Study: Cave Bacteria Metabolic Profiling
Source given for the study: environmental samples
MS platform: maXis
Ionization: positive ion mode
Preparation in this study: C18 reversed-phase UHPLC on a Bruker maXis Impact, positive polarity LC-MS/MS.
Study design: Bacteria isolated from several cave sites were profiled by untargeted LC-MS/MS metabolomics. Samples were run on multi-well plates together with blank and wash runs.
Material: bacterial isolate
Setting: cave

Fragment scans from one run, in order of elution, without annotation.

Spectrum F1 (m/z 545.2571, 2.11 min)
133.060|5;157.060|5;203.067|7;213.086|13;215.138|6;230.113|100;231.116|11;235.091|6;244.128|8;332.143|11

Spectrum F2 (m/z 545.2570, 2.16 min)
86.095|11;133.060|8;185.091|8;187.106|7;203.066|7;213.086|20;230.113|100;231.116|11;244.129|8;332.145|10

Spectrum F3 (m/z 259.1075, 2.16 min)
84.042|9;84.080|23;91.052|12;103.054|15;110.070|14;120.080|100;121.083|11;129.102|26;130.052|12;140.071|12

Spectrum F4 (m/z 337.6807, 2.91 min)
84.044|13;130.050|67;136.076|64;143.118|77;147.077|66;227.103|33;233.130|76;234.132|9;244.130|100;261.124|16

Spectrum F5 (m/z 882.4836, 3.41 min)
278.152|11;296.162|15;339.206|19;544.286|100;545.290|28;599.324|12;698.392|10;864.473|24;865.474|11;882.483|85

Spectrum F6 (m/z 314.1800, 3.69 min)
103.052|12;110.071|17;120.080|55;127.086|9;129.101|9;155.082|21;217.134|100;218.136|15;245.129|43;284.138|9

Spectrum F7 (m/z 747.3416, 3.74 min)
147.113|14;217.134|7;226.156|14;229.156|12;232.065|8;244.167|100;245.170|15;357.112|31;358.116|8;747.341|82

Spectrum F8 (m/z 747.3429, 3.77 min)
129.103|7;147.114|12;226.156|13;229.156|5;232.065|7;244.167|100;245.170|11;357.113|28;358.117|7;747.343|88

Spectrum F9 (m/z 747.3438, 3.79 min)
129.103|9;147.113|14;226.157|17;232.066|7;244.168|100;245.170|15;329.118|6;357.114|35;488.288|5;747.344|91

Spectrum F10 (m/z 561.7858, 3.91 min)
136.076|100;137.078|11;217.134|52;230.114|16;235.145|36;245.129|15;263.139|23;360.192|10;361.196|10;527.297|10

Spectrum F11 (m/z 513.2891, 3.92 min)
120.081|45;171.150|32;195.113|18;217.133|40;245.117|100;246.117|16;342.181|37;427.270|24;455.266|38;486.269|16

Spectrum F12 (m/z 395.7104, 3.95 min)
119.048|16;120.080|41;136.075|100;155.081|50;217.134|97;218.136|16;229.155|40;233.129|45;245.128|76;261.124|47

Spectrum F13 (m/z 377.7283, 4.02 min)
120.079|27;129.100|16;169.133|63;170.134|11;183.151|13;197.128|100;229.154|11;294.179|12;296.198|50;367.269|10

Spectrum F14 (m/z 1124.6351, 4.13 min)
342.180|15;344.180|14;472.241|14;583.323|36;584.326|15;781.460|48;782.460|17;926.496|100;927.502|54;1124.635|54

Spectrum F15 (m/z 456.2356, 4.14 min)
136.075|100;137.079|14;195.074|5;229.155|12;235.144|24;292.127|15;383.229|6;393.190|9;405.211|9;439.194|19

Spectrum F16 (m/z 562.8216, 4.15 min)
199.108|63;199.142|48;217.133|62;226.116|66;227.102|74;245.125|57;342.181|100;344.179|75;455.263|71;472.291|56

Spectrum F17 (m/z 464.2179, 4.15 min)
110.070|17;136.073|47;156.079|13;333.154|12;336.142|11;358.143|40;407.674|100;408.178|47;441.216|17;464.217|42

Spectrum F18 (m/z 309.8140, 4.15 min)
91.054|53;110.069|39;119.050|48;120.080|29;136.076|100;214.088|28;259.155|28;264.098|37;293.164|38;308.090|63

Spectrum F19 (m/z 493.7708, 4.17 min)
116.070|82;120.079|22;136.076|90;155.082|100;183.149|39;217.134|80;235.141|36;245.129|63;337.221|51;399.203|43

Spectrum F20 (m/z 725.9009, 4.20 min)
197.129|25;229.154|26;230.113|24;244.130|17;245.114|100;296.195|26;409.222|16;583.325|31;606.363|18;624.371|17

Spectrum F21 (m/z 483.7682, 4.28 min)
140.071|26;169.133|94;197.128|98;215.139|22;263.139|100;296.196|58;310.138|24;360.191|40;395.264|31;409.207|29

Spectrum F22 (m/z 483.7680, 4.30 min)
140.070|41;169.133|100;197.128|82;263.138|97;296.197|78;310.138|24;360.190|39;381.211|22;395.265|46;409.207|33

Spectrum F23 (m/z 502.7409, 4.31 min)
120.080|80;136.075|61;155.081|47;185.163|47;217.134|58;229.155|100;407.193|39;429.207|63;429.707|42;502.740|52

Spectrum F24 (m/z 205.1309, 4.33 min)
89.039|15;95.084|13;116.049|27;144.044|100;145.044|21;147.090|12;166.057|12;171.056|12;176.976|12;203.117|12

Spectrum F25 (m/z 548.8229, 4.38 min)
120.079|47;140.070|31;169.132|60;185.093|34;197.128|100;212.101|29;217.133|48;245.130|28;296.196|42;473.273|59

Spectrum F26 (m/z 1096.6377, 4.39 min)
197.128|13;296.196|22;395.262|18;473.274|100;474.278|29;525.303|13;572.346|14;606.360|15;624.373|13;1096.641|26

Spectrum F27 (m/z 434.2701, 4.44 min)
86.096|21;110.069|21;120.078|17;169.132|42;172.098|17;184.135|30;197.128|100;296.196|58;393.249|18;395.266|18

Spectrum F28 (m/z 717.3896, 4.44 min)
169.135|40;229.153|37;244.128|24;245.113|100;310.138|37;342.180|33;381.212|38;409.209|50;508.276|37;583.322|66

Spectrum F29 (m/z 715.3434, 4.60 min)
170.060|37;215.083|19;229.154|100;230.160|16;245.127|25;267.112|32;274.116|18;360.189|20;373.171|18;473.274|35

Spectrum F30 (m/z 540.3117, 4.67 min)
120.081|59;132.099|59;169.134|100;197.128|82;229.155|57;310.141|57;381.212|58;395.263|81;409.204|75;473.275|55

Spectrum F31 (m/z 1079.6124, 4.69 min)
377.223|6;409.208|13;473.276|100;474.279|30;480.280|8;508.277|21;509.278|14;572.345|7;607.344|14;608.344|6

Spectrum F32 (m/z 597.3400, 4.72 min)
183.147|22;195.117|12;211.141|21;212.147|13;229.155|13;238.152|11;245.139|15;263.140|67;360.191|100;361.192|21

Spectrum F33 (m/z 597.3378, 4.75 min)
167.115|14;184.153|13;210.155|16;211.146|14;245.140|11;263.138|56;264.142|15;360.192|100;361.191|20;580.227|12

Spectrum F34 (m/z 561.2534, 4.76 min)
136.075|32;394.189|37;394.694|31;441.215|48;441.717|29;476.225|34;525.259|53;525.762|45;526.257|33;561.250|100

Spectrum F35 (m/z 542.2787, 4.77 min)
116.070|84;129.102|56;136.075|87;183.150|100;213.086|73;229.154|88;233.140|89;261.132|81;284.162|60;337.222|53

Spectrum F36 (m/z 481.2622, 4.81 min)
116.073|11;129.102|13;159.090|12;175.117|12;188.062|10;211.145|17;222.120|11;413.674|11;439.171|10;481.265|100

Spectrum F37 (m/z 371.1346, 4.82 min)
95.012|100;96.015|17;110.070|13;146.035|46;159.091|15;186.102|17;231.126|17;235.128|15;257.065|23;371.133|55

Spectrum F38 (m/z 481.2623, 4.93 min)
144.080|12;146.056|16;159.092|17;161.096|13;188.069|57;197.125|14;205.096|22;286.184|11;408.177|12;481.261|100

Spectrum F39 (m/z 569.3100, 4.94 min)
90.976|18;202.104|24;213.131|17;323.124|17;331.216|17;352.133|17;426.025|17;490.425|18;520.167|17;569.314|100

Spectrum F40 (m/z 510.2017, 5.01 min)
151.015|14;175.014|9;181.026|77;231.076|9;355.037|22;411.097|100;412.097|17;467.159|96;468.164|29;510.202|22

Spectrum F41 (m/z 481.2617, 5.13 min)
87.044|12;94.070|10;110.068|15;185.012|13;188.070|16;227.141|10;277.189|12;313.165|10;459.127|11;481.262|100

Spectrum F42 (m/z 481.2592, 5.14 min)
87.049|10;97.991|10;189.112|10;217.061|13;234.154|10;245.076|14;272.069|10;275.072|11;336.101|11;481.263|100

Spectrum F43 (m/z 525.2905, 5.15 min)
86.099|12;93.079|14;158.084|12;165.128|16;272.159|11;290.999|15;365.116|12;455.137|12;485.269|12;525.285|100

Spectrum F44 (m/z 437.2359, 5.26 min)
129.096|18;147.109|15;154.029|16;172.097|19;211.147|14;229.155|16;264.087|13;285.112|19;301.834|13;437.234|100

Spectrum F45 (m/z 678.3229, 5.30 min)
183.149|74;211.144|67;212.145|22;258.052|28;325.130|100;326.132|23;326.209|31;353.123|72;354.125|22;450.173|20

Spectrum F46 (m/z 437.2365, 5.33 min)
110.074|28;124.047|15;129.108|13;139.047|18;172.092|23;184.129|13;215.027|15;233.193|27;251.955|14;437.236|100

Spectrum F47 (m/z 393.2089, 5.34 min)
111.046|15;140.992|18;176.018|19;187.116|16;261.133|15;266.110|14;309.152|18;319.949|13;391.200|16;393.211|100

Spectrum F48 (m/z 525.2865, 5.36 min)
146.979|7;155.084|10;184.081|7;196.066|12;211.143|10;219.092|8;280.143|9;375.998|8;418.213|8;525.287|100

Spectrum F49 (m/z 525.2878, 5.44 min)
129.100|10;158.078|11;288.998|8;295.122|14;315.148|7;329.786|13;330.165|8;354.033|7;470.164|8;525.286|100

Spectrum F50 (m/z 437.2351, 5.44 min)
116.066|10;127.089|10;172.097|17;211.145|13;250.744|12;250.923|10;253.123|10;323.135|9;339.213|12;437.233|100

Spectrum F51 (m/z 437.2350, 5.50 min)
84.081|10;86.100|12;99.871|10;111.056|12;135.119|11;172.095|19;199.106|11;250.949|10;295.093|11;437.236|100

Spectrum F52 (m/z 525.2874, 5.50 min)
123.117|9;147.119|10;174.996|11;217.151|9;224.146|9;257.184|9;287.150|9;290.088|11;309.129|10;525.288|100

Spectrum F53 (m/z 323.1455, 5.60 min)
133.077|11;227.984|13;231.923|11;251.124|11;260.009|21;278.021|25;285.143|16;290.018|24;308.032|22;323.143|100

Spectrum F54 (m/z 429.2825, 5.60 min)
127.027|9;130.088|11;133.066|10;147.085|11;176.044|9;211.150|14;215.024|8;344.863|10;387.236|16;429.282|100

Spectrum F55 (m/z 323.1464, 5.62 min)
169.914|10;199.971|11;227.982|15;251.122|25;260.008|14;271.092|11;278.023|16;290.024|12;308.032|41;323.144|100

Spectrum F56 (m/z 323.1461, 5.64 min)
98.026|16;235.100|20;245.996|22;251.123|41;260.010|21;278.021|50;290.026|26;299.092|17;308.033|34;323.147|100

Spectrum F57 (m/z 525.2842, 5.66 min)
149.139|8;177.114|9;183.159|10;264.934|8;418.099|7;442.654|8;451.315|8;499.279|8;523.432|10;525.288|100

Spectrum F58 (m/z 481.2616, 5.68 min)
110.069|10;147.078|9;172.095|10;209.110|8;240.085|12;293.174|8;317.135|10;353.163|12;431.120|9;481.262|100

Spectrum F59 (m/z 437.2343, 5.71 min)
105.070|11;112.039|9;172.098|10;176.052|10;194.081|9;199.114|9;240.095|14;309.175|13;322.171|24;437.237|100

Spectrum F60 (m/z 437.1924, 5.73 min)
145.002|11;190.037|11;197.131|12;234.160|11;242.095|12;301.081|15;318.141|12;324.011|15;435.212|12;437.193|100

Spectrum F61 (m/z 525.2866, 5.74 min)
109.075|8;130.098|8;136.065|8;156.110|10;169.078|8;172.093|10;334.962|8;379.289|8;383.069|8;525.287|100

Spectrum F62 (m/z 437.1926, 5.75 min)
87.101|16;106.069|15;129.100|23;172.096|21;232.035|14;233.124|15;245.122|15;356.207|14;386.145|15;437.192|100

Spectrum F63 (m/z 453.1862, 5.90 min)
110.975|21;137.134|18;203.105|21;226.066|19;252.918|18;257.079|19;283.081|24;295.096|20;311.089|18;453.190|100

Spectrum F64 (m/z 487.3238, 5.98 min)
87.047|9;116.070|9;217.116|10;244.091|8;254.104|13;301.093|8;338.101|11;390.183|9;445.275|17;487.325|100

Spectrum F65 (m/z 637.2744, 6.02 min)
98.984|5;121.102|6;155.011|24;229.049|7;234.978|10;291.004|5;311.257|100;312.260|27;313.264|6;437.195|10

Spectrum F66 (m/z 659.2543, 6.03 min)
95.083|23;176.990|18;195.004|18;311.257|47;330.999|22;349.006|100;352.096|19;437.192|35;505.255|37;659.253|53

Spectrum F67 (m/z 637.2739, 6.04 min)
97.097|10;98.983|10;155.009|36;229.046|17;234.977|10;311.256|100;312.258|27;313.264|8;409.173|8;437.196|7

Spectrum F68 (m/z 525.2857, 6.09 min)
120.081|11;135.082|10;172.111|9;266.125|19;273.755|13;281.175|10;301.965|11;385.152|9;482.289|10;525.285|100

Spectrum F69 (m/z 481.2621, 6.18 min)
87.057|7;112.093|9;118.066|7;172.098|16;233.145|7;268.157|7;341.245|7;469.674|7;478.551|7;481.261|100

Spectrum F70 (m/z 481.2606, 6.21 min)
130.084|7;172.095|10;186.112|14;236.242|7;254.098|16;263.068|7;277.965|6;298.160|7;432.310|7;481.263|100

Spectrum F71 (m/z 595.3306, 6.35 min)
315.189|18;317.141|58;318.146|13;323.158|17;335.152|100;336.156|19;353.165|64;354.170|15;539.267|17;595.330|23

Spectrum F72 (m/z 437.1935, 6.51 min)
84.080|21;97.098|22;123.119|22;133.062|20;133.980|20;238.073|20;317.160|32;317.192|20;396.297|21;437.190|100

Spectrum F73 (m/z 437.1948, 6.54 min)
90.976|34;138.055|33;140.066|45;158.079|42;204.909|35;212.084|33;311.300|36;329.220|35;398.162|34;437.193|100

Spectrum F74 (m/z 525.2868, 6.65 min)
172.096|11;217.025|7;269.208|7;293.170|9;316.067|8;379.142|7;382.113|7;382.700|7;388.430|7;525.285|100

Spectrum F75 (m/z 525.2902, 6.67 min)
98.101|7;172.095|14;233.090|7;246.900|7;287.982|8;311.188|7;337.104|9;343.230|8;463.227|11;525.285|100

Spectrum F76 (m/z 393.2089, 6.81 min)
170.975|12;173.058|11;213.107|12;228.085|12;258.007|11;269.124|12;281.151|12;302.978|11;333.147|11;393.208|100

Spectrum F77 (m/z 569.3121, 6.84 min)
114.061|10;141.016|11;172.098|15;245.110|14;290.030|9;335.251|9;336.911|9;344.033|10;360.704|9;569.315|100

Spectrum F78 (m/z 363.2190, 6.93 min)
105.000|100;106.997|13;167.997|12;175.107|16;183.092|12;208.134|14;249.099|19;276.059|12;307.127|14;317.233|13

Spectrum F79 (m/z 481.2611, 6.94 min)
96.091|6;132.093|7;140.066|6;161.077|6;172.098|22;240.086|6;272.953|7;393.693|6;416.845|7;481.261|100

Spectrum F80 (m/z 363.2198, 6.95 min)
105.000|100;106.004|10;121.105|10;141.004|10;141.045|11;177.023|15;205.123|10;297.180|14;308.910|10;317.206|12

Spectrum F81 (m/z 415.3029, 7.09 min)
95.085|3;130.085|3;170.038|3;184.056|3;216.025|3;219.107|3;257.057|3;327.186|4;351.164|3;415.304|100

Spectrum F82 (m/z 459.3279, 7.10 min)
120.989|9;130.049|10;130.085|11;172.100|14;172.134|10;191.110|10;200.072|9;238.914|9;447.301|10;459.326|100

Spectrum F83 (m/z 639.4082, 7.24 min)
46.053|8;133.102|7;199.101|8;301.139|11;319.227|10;341.205|18;351.127|8;365.276|8;411.158|8;639.406|100

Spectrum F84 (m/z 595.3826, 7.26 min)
130.092|9;157.113|8;242.949|9;302.153|9;312.027|9;317.115|10;319.225|18;321.195|13;441.188|10;595.382|100

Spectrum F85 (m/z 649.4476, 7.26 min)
172.094|6;229.957|7;245.030|5;291.057|6;337.028|7;349.264|9;387.150|5;401.881|5;592.435|5;649.450|100

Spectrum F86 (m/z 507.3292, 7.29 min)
96.078|6;142.057|5;163.074|5;173.101|5;176.076|5;199.093|8;219.092|5;240.740|6;311.098|5;507.330|100

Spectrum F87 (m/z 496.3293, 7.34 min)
125.070|9;235.144|9;254.107|13;276.151|11;322.165|9;371.165|9;434.127|9;437.242|14;479.249|11;496.329|100

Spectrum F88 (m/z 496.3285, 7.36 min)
95.087|15;172.099|19;223.139|14;227.978|13;255.870|14;301.144|13;322.158|22;429.277|14;438.233|14;496.330|100

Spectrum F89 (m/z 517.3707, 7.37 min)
144.006|13;172.096|34;259.101|13;261.960|13;329.208|14;337.036|12;339.225|17;346.236|14;355.091|13;517.371|100

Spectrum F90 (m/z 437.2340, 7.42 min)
105.079|14;172.098|15;245.161|15;263.171|14;288.152|14;337.183|15;355.185|20;369.032|14;369.953|14;437.237|100

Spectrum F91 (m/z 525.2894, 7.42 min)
86.058|10;120.079|9;149.071|9;172.096|16;173.103|9;180.990|9;254.096|10;298.030|9;322.946|10;525.289|100

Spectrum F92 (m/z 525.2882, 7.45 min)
101.069|7;178.065|6;192.106|8;235.126|6;235.836|7;254.102|13;270.147|6;301.140|9;523.272|8;525.289|100

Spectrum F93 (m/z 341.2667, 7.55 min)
110.996|7;137.148|6;154.071|7;158.097|8;164.988|7;183.077|9;208.129|7;254.166|7;260.173|8;341.265|100

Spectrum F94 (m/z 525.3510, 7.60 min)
86.099|4;158.085|4;172.098|8;291.214|5;371.193|4;389.248|9;419.154|4;467.210|5;523.275|6;525.351|100

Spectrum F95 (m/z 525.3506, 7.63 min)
93.068|8;105.032|7;158.062|7;172.098|13;197.145|7;273.167|8;327.225|7;370.033|7;468.220|7;525.351|100

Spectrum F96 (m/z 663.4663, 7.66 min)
120.987|5;136.066|5;173.106|5;200.954|5;277.909|6;324.832|5;387.076|5;461.214|5;536.323|5;663.468|100

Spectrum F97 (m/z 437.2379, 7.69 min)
119.107|9;145.998|8;162.136|10;182.052|8;205.129|8;215.028|9;231.098|8;251.167|8;307.950|10;437.237|100

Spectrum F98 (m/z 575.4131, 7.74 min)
90.976|9;237.145|10;254.115|9;291.193|9;315.192|11;321.237|10;404.201|10;464.233|11;516.333|9;575.415|100

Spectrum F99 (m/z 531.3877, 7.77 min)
103.051|5;115.076|6;172.094|8;254.095|8;305.037|6;313.096|5;343.220|7;350.216|5;471.158|6;531.387|100

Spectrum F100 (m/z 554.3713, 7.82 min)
109.102|3;113.026|3;117.089|6;153.054|4;172.099|4;262.133|3;290.139|4;331.204|3;548.592|3;554.370|100

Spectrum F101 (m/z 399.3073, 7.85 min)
87.003|7;87.046|8;115.962|10;126.095|7;209.143|7;289.953|7;351.001|7;381.314|7;397.235|8;399.308|100

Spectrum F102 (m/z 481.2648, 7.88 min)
132.111|6;145.068|6;172.096|10;192.107|6;209.120|6;221.225|6;256.064|6;345.234|8;389.321|6;481.264|100

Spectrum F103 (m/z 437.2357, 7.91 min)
135.124|9;184.891|11;184.969|9;188.071|10;299.154|9;364.403|10;377.226|10;385.701|9;401.271|9;437.237|100

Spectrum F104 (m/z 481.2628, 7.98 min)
107.967|7;130.092|7;169.997|7;172.095|16;208.031|8;261.128|7;287.164|8;343.225|9;373.836|8;481.263|100

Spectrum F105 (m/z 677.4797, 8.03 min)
226.067|7;329.246|9;335.253|6;351.258|8;391.190|12;397.267|6;535.200|7;615.376|7;616.388|7;677.480|100

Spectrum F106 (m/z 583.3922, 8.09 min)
117.091|3;133.084|3;172.096|8;211.095|4;299.196|4;301.142|3;369.212|3;447.294|4;581.328|3;583.393|100

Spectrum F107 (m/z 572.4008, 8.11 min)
117.090|25;299.197|36;313.199|29;389.249|100;447.292|81;448.296|33;505.336|73;563.370|32;569.313|77;570.313|30

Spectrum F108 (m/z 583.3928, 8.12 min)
172.095|4;211.098|5;223.008|3;240.083|5;313.195|3;371.235|4;385.970|3;447.290|3;505.333|3;583.393|100

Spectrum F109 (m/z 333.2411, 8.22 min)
91.058|9;106.065|9;152.103|15;154.091|9;177.787|9;195.090|19;224.129|100;331.205|13;331.231|9;333.239|10

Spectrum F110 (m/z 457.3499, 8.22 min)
95.087|7;101.918|7;112.115|7;168.066|7;172.106|9;188.071|14;229.213|7;234.946|7;315.799|7;457.349|100

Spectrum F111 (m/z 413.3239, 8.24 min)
87.041|10;103.083|8;105.072|9;199.006|10;209.027|8;223.903|8;282.133|11;327.078|10;370.274|9;413.326|100

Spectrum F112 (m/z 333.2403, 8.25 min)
83.086|14;100.853|14;143.106|11;149.132|11;152.107|11;156.096|11;214.870|12;224.127|100;258.136|11;327.909|11

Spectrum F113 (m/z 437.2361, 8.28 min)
111.125|6;169.987|6;171.980|7;172.098|6;184.888|19;250.069|6;265.071|7;340.119|7;377.222|6;437.236|100

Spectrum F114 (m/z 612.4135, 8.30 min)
149.988|5;184.890|4;246.099|3;318.231|3;331.206|3;397.256|3;436.903|3;564.512|4;607.985|3;612.414|100

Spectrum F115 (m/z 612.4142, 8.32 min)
184.886|4;253.880|2;285.805|3;322.243|2;329.277|2;448.399|3;505.343|3;506.335|2;575.680|2;612.414|100

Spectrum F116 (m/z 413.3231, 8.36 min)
63.904|6;116.074|7;155.032|11;163.943|7;181.777|6;188.002|6;219.098|9;252.148|6;360.770|8;413.323|100

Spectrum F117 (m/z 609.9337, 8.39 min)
186.127|49;249.106|50;268.819|45;282.813|63;313.197|58;389.249|69;390.259|43;505.334|100;506.346|46;560.877|43

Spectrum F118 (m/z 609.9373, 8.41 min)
184.890|93;193.050|69;205.970|71;217.008|72;269.106|66;275.070|64;313.201|100;330.221|63;344.802|63;557.661|65
